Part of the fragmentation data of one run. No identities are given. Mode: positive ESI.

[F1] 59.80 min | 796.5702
184.073 999,
369.336 113,
655.565 284

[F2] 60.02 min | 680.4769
311.369 180,
452.363 95,
535.581 109,
561.501 123,
568.513 93,
598.696 115,
606.543 145,
619.869 117,
620.688 172,
622.608 226,
623.540 107,
624.561 361,
637.931 100,
638.603 94,
645.690 170,
662.034 235,
662.673 999,
663.565 626

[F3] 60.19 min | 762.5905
184.073 999,
185.077 108,
294.315 180

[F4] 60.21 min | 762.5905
184.028 999,
184.996 139,
294.298 311,
577.600 46,
621.647 116,
637.656 45,
638.644 62,
663.525 163

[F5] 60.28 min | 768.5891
184.000 44,
363.321 41,
364.265 55,
378.296 53,
390.285 98,
406.351 143,
627.630 578,
670.557 48,
709.543 999,
725.502 97,
750.648 70

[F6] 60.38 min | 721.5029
183.971 999,
184.994 90,
565.738 78,
580.671 62,
703.607 62

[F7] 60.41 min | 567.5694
282.336 836,
283.294 217,
299.372 206,
300.348 238,
310.353 999,
311.298 244,
327.388 219,
328.357 302,
548.613 272,
549.594 58

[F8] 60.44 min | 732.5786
184.024 121,
339.360 130,
340.360 195,
341.360 111,
364.352 713,
365.317 999,
366.307 515,
367.367 201,
368.372 332,
369.375 236,
392.356 518,
393.343 811,
394.326 468,
591.643 57,
713.717 60,
714.677 491

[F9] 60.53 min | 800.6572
183.970 999,
184.973 181,
185.984 43,
658.654 54,
659.740 460,
740.756 49,
757.515 155,
782.836 82,
800.658 224

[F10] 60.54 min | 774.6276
184.045 999,
185.014 149,
505.439 49

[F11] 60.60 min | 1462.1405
339.294 365,
393.372 257,
481.292 166,
591.647 143,
687.632 134,
729.365 159,
730.625 999,
731.777 800,
732.759 715,
961.293 214,
981.980 133,
982.807 137,
1026.031 272,
1202.053 227,
1272.383 181,
1290.161 142,
1384.182 212,
1444.081 798

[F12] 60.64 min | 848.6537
184.073 923,
848.656 999

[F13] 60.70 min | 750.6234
184.032 999,
185.011 288,
186.008 94

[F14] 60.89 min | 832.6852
183.984 141,
386.306 49,
415.334 60,
418.339 175,
446.371 141,
447.362 227,
448.397 127,
633.674 200,
647.684 124,
691.657 999,
745.539 53,
773.653 187,
774.780 68,
789.530 134,
803.152 75,
803.853 57,
814.570 189,
823.503 72

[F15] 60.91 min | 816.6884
184.073 999,
185.077 293,
186.077 199

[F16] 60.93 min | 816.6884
184.022 999,
185.014 371,
186.021 256,
631.665 119,
757.566 99,
773.619 51,
798.813 284,
807.332 43

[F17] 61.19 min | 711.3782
337.283 244,
339.996 72,
564.593 51,
565.598 999,
586.516 48,
587.569 456,
590.550 88,
591.619 438,
612.553 91,
613.668 152,
693.667 145,
694.443 122

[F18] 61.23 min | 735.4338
183.978 339,
322.006 285,
361.381 371,
379.398 999,
589.589 85,
592.760 70,
593.654 164,
594.632 176,
611.593 143,
615.618 71,
637.592 134,
716.900 52,
718.281 370

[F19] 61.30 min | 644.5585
385.355 48,
461.549 40,
503.471 50,
570.511 44,
584.546 92,
585.415 56,
586.650 72,
588.682 62,
602.530 49,
608.606 44,
614.631 90,
626.615 999,
627.515 459

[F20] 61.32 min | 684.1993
147.066 105,
149.045 246,
207.032 101,
221.084 425,
223.064 62,
225.043 230,
239.095 118,
266.999 102,
281.051 178,
285.009 136,
299.061 98,
341.017 999,
355.069 631,
359.028 585,
400.984 159,
429.088 378,
475.003 71

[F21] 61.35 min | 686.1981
149.045 352,
221.084 637,
222.085 164,
223.080 214,
225.043 290,
281.051 213,
341.017 905,
342.018 502,
343.015 912,
355.070 717,
356.070 427,
357.067 772,
359.028 507,
360.029 295,
361.026 566,
429.088 494,
430.089 404,
431.086 999

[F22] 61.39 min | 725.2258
361.345 168,
362.246 117,
364.334 999,
365.259 250,
386.340 41,
578.672 79,
579.818 83,
583.691 63,
600.601 123,
601.608 121,
627.750 199,
665.693 50,
666.681 340,
681.511 458,
682.577 306,
689.775 46,
706.654 190,
707.744 356

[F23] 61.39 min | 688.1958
149.045 330,
221.084 402,
223.080 296,
341.017 345,
342.017 390,
343.015 999,
344.015 424,
345.013 388,
356.070 240,
357.067 656,
358.068 264,
359.059 239,
360.028 242,
361.025 637,
362.026 240,
363.023 245,
431.086 354,
433.083 259

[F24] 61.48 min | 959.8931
491.513 999,
636.628 75,
786.061 46,
796.824 115,
797.741 213,
798.819 53,
810.649 70,
836.750 62,
837.690 63,
841.776 67,
874.731 56,
875.700 72,
899.790 231,
900.665 225,
901.922 95,
941.667 260,
942.767 184,
943.756 60

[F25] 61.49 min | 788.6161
183.953 999,
184.923 121

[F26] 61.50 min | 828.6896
95.085 42,
120.966 251,
125.000 57,
164.008 155,
184.073 999,
335.330 71,
489.237 52,
687.568 42

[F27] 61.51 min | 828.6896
183.981 78,
442.331 83,
629.609 70,
666.703 297,
687.611 139,
705.620 89,
785.584 999

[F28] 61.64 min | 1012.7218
850.673 158,
851.677 77,
1012.726 999

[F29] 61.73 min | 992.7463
388.775 90,
649.664 180,
659.628 98,
668.706 116,
774.821 81,
777.341 69,
810.703 144,
831.117 101,
839.683 74,
852.825 79,
880.752 120,
920.723 83,
932.325 192,
933.727 104,
934.807 110,
957.843 92,
974.841 999,
975.923 355

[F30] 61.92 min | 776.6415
183.978 999,
184.999 213,
185.970 61,
652.693 388,
733.590 43,
776.637 124

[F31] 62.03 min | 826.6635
183.966 525,
627.609 151,
684.700 61,
685.668 999,
725.518 68,
767.587 47

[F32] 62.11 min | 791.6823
184.004 999,
184.989 204,
186.001 49,
606.655 187,
666.732 41,
773.761 52

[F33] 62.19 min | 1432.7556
390.146 645,
455.266 570,
563.632 708,
836.063 806,
846.864 808,
853.882 618,
864.786 603,
866.610 641,
881.410 697,
1127.929 972,
1160.926 591,
1263.044 618,
1320.592 617,
1368.882 773,
1371.359 999,
1386.287 782,
1388.287 853,
1416.395 836

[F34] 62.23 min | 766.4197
120.966 116,
146.982 174,
164.008 168,
184.073 999,
185.076 40,
279.267 42,
294.315 63,
295.318 57,
322.346 58,
323.349 53,
668.473 167,
707.498 102,
723.529 141

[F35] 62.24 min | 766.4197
183.983 212,
406.360 48,
625.570 296,
641.639 102,
642.661 65,
668.538 423,
707.534 815,
723.591 999,
748.720 84,
749.589 60

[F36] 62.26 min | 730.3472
184.072 91,
294.316 60,
339.289 919,
367.320 211,
392.291 116,
730.350 999

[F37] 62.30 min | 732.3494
184.018 999,
340.334 53,
392.427 108,
393.461 181,
394.382 78,
591.718 562,
672.629 46,
714.702 132

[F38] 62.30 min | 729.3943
340.001 143,
343.184 132,
351.402 155,
355.398 176,
390.388 87,
391.468 472,
392.439 140,
393.411 79,
407.463 81,
552.696 92,
637.638 68,
667.833 95,
669.660 458,
670.731 222,
685.580 111,
710.716 173,
711.886 999,
712.600 871

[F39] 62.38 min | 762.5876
184.001 999,
185.003 114,
577.623 142,
621.639 41,
663.695 79,
664.682 42,
744.764 43

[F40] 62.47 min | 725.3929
333.402 264,
340.054 248,
351.398 999,
707.753 149,
708.481 328

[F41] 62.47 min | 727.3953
333.397 309,
340.040 216,
341.072 118,
342.067 239,
351.416 999,
352.405 492,
353.417 719,
363.404 41,
364.401 82,
365.230 69,
453.495 41,
586.566 46,
668.673 183,
683.550 88,
684.654 52,
708.975 243,
709.975 470,
710.582 475

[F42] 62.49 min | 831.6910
183.923 999,
669.701 116,
690.611 43,
787.635 48,
788.581 293,
813.670 350

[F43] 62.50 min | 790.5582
183.992 999,
184.977 102,
605.603 443,
666.687 86,
772.742 40

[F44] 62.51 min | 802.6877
184.006 999,
184.964 128,
661.679 112,
759.598 79,
783.826 45,
784.764 138,
802.698 91

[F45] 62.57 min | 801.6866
183.993 999,
184.905 44,
660.686 282,
783.675 122,
801.684 40

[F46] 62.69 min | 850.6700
184.073 318,
185.077 13,
850.672 999

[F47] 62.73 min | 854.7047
184.073 596,
185.077 81,
670.609 121,
671.613 999,
794.603 50,
795.605 671

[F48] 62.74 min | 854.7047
183.996 46,
655.653 98,
794.697 103,
795.682 999,
796.705 53,
811.587 55,
836.755 61

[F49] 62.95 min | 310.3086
309.237 6,
309.268 6,
309.326 826,
310.186 6,
310.202 6,
310.219 9,
310.234 6,
310.309 999,
310.340 103,
310.384 9

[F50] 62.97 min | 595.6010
309.349 522,
310.344 999,
311.320 563,
312.302 89,
327.353 158,
328.348 284,
329.355 141,
576.706 48,
577.661 164

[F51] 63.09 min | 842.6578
184.015 999,
657.773 127,
680.873 44,
782.933 59,
783.729 103,
784.718 78,
787.473 396,
799.689 50,
824.882 81

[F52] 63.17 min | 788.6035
184.031 999,
603.629 163,
647.740 355

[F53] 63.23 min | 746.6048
184.016 999,
605.639 641,
703.567 61,
728.753 58

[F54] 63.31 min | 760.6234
184.014 175,
364.296 44,
365.275 53,
392.358 47,
393.326 62,
420.391 65,
421.379 110,
422.362 60,
619.678 999,
742.684 51

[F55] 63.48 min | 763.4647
184.016 299,
185.015 42,
322.029 232,
389.468 420,
407.432 999,
506.213 54,
507.259 43,
578.673 66,
620.777 61,
621.743 230,
622.754 155,
639.666 55,
643.682 51,
665.704 94,
745.848 97,
746.537 159

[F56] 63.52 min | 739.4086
339.915 246,
347.301 291,
365.318 999,
592.688 163,
593.665 111,
614.633 148,
615.640 83,
618.638 125,
619.678 581,
640.586 180,
641.588 284,
679.639 97,
680.454 46,
681.463 43,
696.556 44,
720.647 63,
721.779 376,
722.453 273

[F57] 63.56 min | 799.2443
184.040 383,
615.827 53,
657.650 98,
658.728 46,
738.655 50,
739.700 999,
740.702 332,
755.660 63,
756.706 57,
780.907 89,
781.911 81

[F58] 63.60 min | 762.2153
149.045 86,
184.073 999,
185.077 136,
221.084 58,
223.080 41,
281.051 97,
282.051 62,
283.048 113,
299.061 51,
301.058 73,
343.015 91,
357.067 69,
361.026 52,
417.034 79,
418.034 40,
419.032 42

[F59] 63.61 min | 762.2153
183.987 729,
281.021 544,
282.014 369,
283.016 705,
283.990 199,
285.067 161,
300.985 128,
343.013 145,
430.134 149,
431.092 417,
432.085 226,
433.104 283,
504.133 181,
505.137 642,
506.133 471,
507.119 653,
620.663 999,
621.653 228

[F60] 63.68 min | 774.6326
184.023 999,
633.664 111,
731.603 43

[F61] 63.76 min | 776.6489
184.018 999,
184.943 55,
392.402 43,
591.623 56,
635.688 136

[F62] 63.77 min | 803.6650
183.974 999,
184.973 77,
662.666 196

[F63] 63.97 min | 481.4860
135.181 64,
150.186 42,
153.195 57,
163.205 57,
167.201 55,
177.195 60,
181.208 52,
205.243 43,
209.250 48,
210.231 43,
224.266 50,
237.287 49,
238.281 57,
251.311 50,
280.325 49,
424.804 48,
425.705 999,
427.413 942

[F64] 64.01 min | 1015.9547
406.334 134,
428.229 183,
429.306 150,
706.681 137,
707.543 132,
708.609 350,
837.804 117,
913.714 116,
927.868 199,
930.734 168,
953.850 176,
955.617 362,
956.603 113,
957.820 132,
971.818 112,
979.887 119,
997.840 999,
998.750 267

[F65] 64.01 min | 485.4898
95.086 694,
127.930 566,
143.850 617,
219.750 664,
221.808 531,
236.045 495,
291.077 665,
296.293 666,
353.193 999,
447.439 700,
460.065 653

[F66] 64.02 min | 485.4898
181.071 68,
311.070 71,
313.265 94,
353.192 110,
359.331 90,
377.257 73,
397.239 134,
411.384 83,
424.414 62,
425.276 325,
427.382 84,
429.429 78,
439.426 61,
441.431 68,
443.517 69,
467.433 999,
468.387 193,
476.891 106

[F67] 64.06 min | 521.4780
265.210 91,
285.323 52,
431.529 187,
433.463 90,
459.524 42,
461.483 137,
463.487 153,
467.517 75,
477.715 48,
479.463 90,
485.513 127,
489.695 93,
502.554 51,
503.558 999,
504.588 313

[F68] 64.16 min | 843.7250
184.006 999,
825.841 142

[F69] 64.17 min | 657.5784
95.085 55,
131.085 64,
133.101 54,
135.117 55,
145.101 75,
159.117 77,
161.132 56,
173.132 81,
187.148 81,
201.164 211,
213.164 51,
215.179 189,
229.195 67,
295.242 201,
313.252 999,
331.263 100,
387.289 262,
657.573 524

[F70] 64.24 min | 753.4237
339.997 218,
361.368 386,
379.388 999,
736.295 268

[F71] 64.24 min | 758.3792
183.973 64,
281.011 29,
339.299 43,
341.007 10,
364.250 123,
367.313 50,
390.343 10,
392.291 187,
395.417 45,
420.328 190,
429.033 13,
446.401 16,
503.102 26,
617.669 16,
698.599 19,
739.886 16,
740.670 90,
758.385 999

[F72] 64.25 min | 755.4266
340.175 165,
341.050 118,
342.144 180,
361.406 325,
362.448 190,
379.408 999,
381.456 672,
695.676 89,
737.324 116,
738.433 504

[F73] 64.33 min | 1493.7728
603.780 646,
760.367 298,
873.631 765,
877.614 668,
891.544 630,
893.454 890,
895.514 999,
897.588 278,
903.536 303,
904.674 280,
921.396 275,
1334.181 281,
1433.802 267,
1437.879 359,
1448.414 372,
1450.113 272,
1472.213 297,
1476.023 791

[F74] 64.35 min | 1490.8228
856.494 223,
873.453 435,
888.683 221,
899.448 638,
900.479 999,
902.529 309,
1209.900 327,
1210.932 623,
1214.829 238,
1319.135 218,
1349.999 236,
1405.815 243,
1431.228 430,
1432.503 397,
1439.186 256,
1455.003 263,
1472.246 326,
1473.262 605

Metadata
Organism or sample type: Homo sapiens
Acquired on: LTQ Orbitrap Velos
Method: lipidomics, positive mode
Time: 3 hours
Material: Calu-3 2B4 cells
Treatment: mock infection
Study: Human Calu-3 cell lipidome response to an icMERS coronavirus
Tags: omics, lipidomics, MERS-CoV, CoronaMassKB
